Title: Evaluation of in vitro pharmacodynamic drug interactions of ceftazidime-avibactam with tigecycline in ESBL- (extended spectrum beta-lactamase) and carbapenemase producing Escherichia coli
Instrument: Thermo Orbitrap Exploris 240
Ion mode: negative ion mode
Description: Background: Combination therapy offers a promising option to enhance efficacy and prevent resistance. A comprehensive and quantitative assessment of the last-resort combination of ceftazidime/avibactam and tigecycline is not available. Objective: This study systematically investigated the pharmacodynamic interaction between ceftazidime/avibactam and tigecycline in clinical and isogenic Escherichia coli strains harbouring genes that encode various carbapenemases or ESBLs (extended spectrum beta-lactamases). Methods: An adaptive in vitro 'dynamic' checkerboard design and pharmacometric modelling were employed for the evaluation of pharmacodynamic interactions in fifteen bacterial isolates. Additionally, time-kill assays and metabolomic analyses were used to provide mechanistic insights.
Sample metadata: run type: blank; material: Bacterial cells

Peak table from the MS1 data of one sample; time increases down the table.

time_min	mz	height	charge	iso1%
0.63	90.0098	5.1e5	-	-
0.63	136.0518	5.1e5	-	-
0.63	110.0361	5.1e5	-	-
0.63	66.0098	5.0e5	-	-
0.63	134.0361	4.7e5	-	-
0.63	150.0674	4.6e5	-	-
0.63	138.0674	4.6e5	-	-
0.63	104.0256	4.4e5	-	-
0.63	122.0361	4.2e5	-	-
0.63	116.0255	4.0e5	-	-
0.63	96.0568	3.9e5	-	-
0.63	95.0252	3.8e5	-	-
0.63	134.0725	3.6e5	-	-
0.63	69.0095	3.4e5	-	-
0.63	107.0252	3.2e5	-	-
0.63	108.0568	2.8e5	-	-
0.63	146.0725	2.5e5	-	-
0.63	108.0204	2.5e5	-	-
0.63	99.0201	2.4e5	-	-
0.63	107.0381	2.2e5	-	-
0.63	187.0627	2.0e5	-	-
0.63	93.0095	2.0e5	-	-
0.63	149.0470	1.9e5	-	-
0.63	121.0409	1.8e5	-	-
0.63	117.0208	1.7e5	-	-
0.63	174.0786	1.6e5	-	-
0.63	137.0358	1.6e5	-	-
0.63	161.0471	1.5e5	-	-
0.63	142.0412	1.4e5	-	-
0.63	120.0205	1.4e5	-	-
0.63	155.0365	1.3e5	-	-
0.63	64.0068	1.2e5	-	-
0.63	119.0364	1.2e5	-	-
0.63	135.0678	1.1e5	-	-
0.63	98.0361	1.0e5	-	-
0.63	80.0255	1.0e5	-	-
0.63	135.0565	1.0e5	-	-
0.63	119.0616	9.8e4	-	-
0.63	94.0048	9.3e4	-	-
0.63	165.9066	8.6e4	-	-
0.64	84.0285	1.9e5	-	-
0.64	260.7647	7.2e4	-	-
0.64	249.0895	6.0e4	-	-
0.64	214.0929	5.7e4	-	-
0.66	170.0474	9.5e4	-	-
0.66	399.6665	6.3e4	-	-
0.66	210.9877	6.3e4	-	-
0.66	125.0551	5.8e4	-	-
0.67	171.0678	1.2e6	1	8
0.67	275.0113	1.1e6	1	9
0.67	159.0678	9.9e5	-	-
0.67	186.0787	7.7e5	-	-
0.67	173.0834	5.3e5	1	10
0.67	213.0896	4.6e5	-	-
0.67	144.0569	3.9e5	-	-
0.67	161.0834	3.7e5	-	-
0.67	225.0896	3.6e5	-	-
0.67	200.0943	3.4e5	-	-
0.67	189.0784	3.2e5	-	-
0.67	183.0678	3.2e5	-	-
0.67	188.0944	2.7e5	-	-
0.67	156.0569	2.0e5	-	-
0.67	205.0732	2.0e5	-	-
0.67	196.0631	2.0e5	-	-
0.67	204.0892	1.9e5	-	-
0.67	239.1052	1.9e5	-	-
0.67	160.0630	1.7e5	-	-
0.67	211.0739	1.6e5	-	-
0.67	227.1053	1.5e5	-	-
0.67	224.0943	1.5e5	-	-
0.67	331.8834	1.5e5	-	-
0.67	197.0834	1.3e5	-	-
0.67	251.1052	1.3e5	-	-
0.67	199.0739	1.2e5	-	-
0.67	146.0362	1.2e5	-	-
0.67	139.0515	1.2e5	-	-
0.67	314.0224	1.2e5	-	-
0.67	133.0602	1.1e5	-	-
0.67	240.1006	9.7e4	-	-
0.67	226.1099	9.2e4	-	-
0.67	260.9956	8.8e4	-	-
0.67	199.0990	8.4e4	-	-
0.67	176.0830	7.8e4	-	-
0.67	257.1158	7.7e4	-	-
0.67	199.0820	7.3e4	-	-
0.67	175.0990	6.7e4	-	-
0.67	179.0576	6.4e4	-	-
0.67	405.6602	6.3e4	-	-
0.67	189.0895	5.8e4	-	-
0.68	91.0220	1.2e5	-	-
0.68	201.0895	9.2e4	-	-
0.68	163.9417	6.4e4	-	-
0.69	624.5765	9.0e5	1	21
0.69	651.6044	5.7e5	-	-
0.69	567.5107	1.8e5	-	-
0.69	535.5208	1.7e5	-	-
0.69	563.5520	1.6e5	1	48
0.69	654.5790	1.5e5	1	51
0.69	578.5266	7.2e4	-	-
0.69	473.2827	6.9e4	-	-
0.70	165.0410	1.3e6	-	-
0.70	609.5574	9.1e5	1	40
0.70	581.5264	7.4e5	1	38
0.70	114.9364	7.1e5	-	-
0.70	626.5476	6.1e5	1	30
0.70	598.5165	4.9e5	-	-
0.70	637.5887	2.6e5	-	-
0.70	315.0756	1.9e5	-	-
0.70	166.0407	1.3e5	-	-
0.70	396.2186	1.3e5	-	-
0.70	167.0380	9.1e4	-	-
0.70	351.2333	8.9e4	-	-
0.70	653.6112	6.9e4	-	-
0.71	182.9217	9.8e4	-	-
0.71	447.0646	6.7e4	-	-
0.71	398.3282	6.0e4	-	-
0.72	91.0221	1.8e5	-	-
0.72	217.0733	5.7e4	-	-
0.73	596.5455	8.9e5	1	25
0.73	652.6077	2.6e5	-	-
0.73	314.0777	2.4e5	-	-
0.73	417.3228	1.5e5	1	23
0.73	389.2916	1.4e5	-	-
0.73	426.3595	1.0e5	-	-
0.73	410.3282	8.8e4	-	-
0.73	160.9357	7.5e4	-	-
0.74	313.0787	1.5e6	-	-
0.74	211.1341	4.7e5	1	11
0.74	412.3439	3.4e5	1	27
0.74	367.3588	3.4e5	1	37
0.74	297.0474	3.1e5	-	-
0.74	430.3542	1.8e5	-	-
0.74	250.1450	1.1e5	-	-
0.74	428.3386	1.0e5	-	-
0.74	638.5922	1.0e5	-	-
0.74	149.0097	7.6e4	-	-
0.74	568.5144	6.5e4	-	-
0.75	293.1800	1.9e6	1	17
0.75	309.1743	1.7e6	1	13
0.75	116.9287	1.3e6	-	-
0.75	599.5292	8.1e5	1	39
0.75	571.4976	8.0e5	1	28
0.75	240.0594	7.4e5	-	-
0.75	337.2059	7.0e5	1	23
0.75	353.2161	6.9e5	1	19
0.75	381.2323	6.9e5	-	-
0.75	321.2108	5.3e5	1	13
0.75	417.2111	5.2e5	1	25
0.75	379.2529	4.5e5	1	22
0.75	453.3954	4.1e5	1	27
0.75	156.9125	3.6e5	-	-
0.75	397.2058	3.3e5	-	-
0.75	425.2584	3.1e5	-	-
0.75	224.0281	2.6e5	-	-
0.75	166.0545	2.4e5	-	-
0.75	256.9613	2.3e5	-	-
0.75	130.9314	2.2e5	-	-
0.75	262.0749	2.0e5	-	-
0.75	349.2422	2.0e5	-	-
0.75	469.2843	1.9e5	-	-
0.75	317.1397	1.9e5	-	-
0.75	425.3642	1.9e5	-	-
0.75	353.3430	1.8e5	-	-
0.75	337.3115	1.7e5	-	-
0.75	489.3253	1.7e5	-	-
0.75	173.0044	1.5e5	-	-
0.75	322.1663	1.4e5	-	-
0.75	627.5612	1.4e5	-	-
0.75	393.2685	1.3e5	-	-
0.75	381.3745	1.3e5	-	-
0.75	295.2643	1.3e5	-	-
0.75	310.9023	1.3e5	-	-
0.75	117.9288	1.3e5	-	-
0.75	411.3485	1.2e5	-	-
0.75	233.1548	1.2e5	-	-
0.75	292.8918	1.2e5	-	-
0.75	365.2374	1.1e5	-	-
0.75	130.9575	1.1e5	-	-
0.75	245.0723	1.0e5	-	-
0.75	369.3016	9.7e4	-	-
0.75	98.9069	9.7e4	-	-
0.75	158.9102	9.7e4	-	-
0.75	367.2317	9.6e4	-	-
0.75	395.3900	8.9e4	-	-
0.75	206.9600	8.7e4	-	-
0.75	513.3105	8.6e4	-	-
0.75	377.2371	8.0e4	-	-
0.75	621.3195	7.6e4	-	-
0.75	298.0468	7.3e4	-	-
0.75	330.9193	6.7e4	-	-
0.75	481.4267	6.4e4	-	-
0.75	323.1692	5.7e4	-	-
0.76	120.9013	1.1e6	-	-
0.76	353.2009	9.4e5	1	16
0.76	261.0670	9.2e5	1	19
0.76	351.2213	7.8e5	-	-
0.76	397.2272	4.5e5	-	-
0.76	303.2331	3.9e5	1	24
0.76	249.1498	3.5e5	1	17
0.76	267.2330	3.5e5	-	-
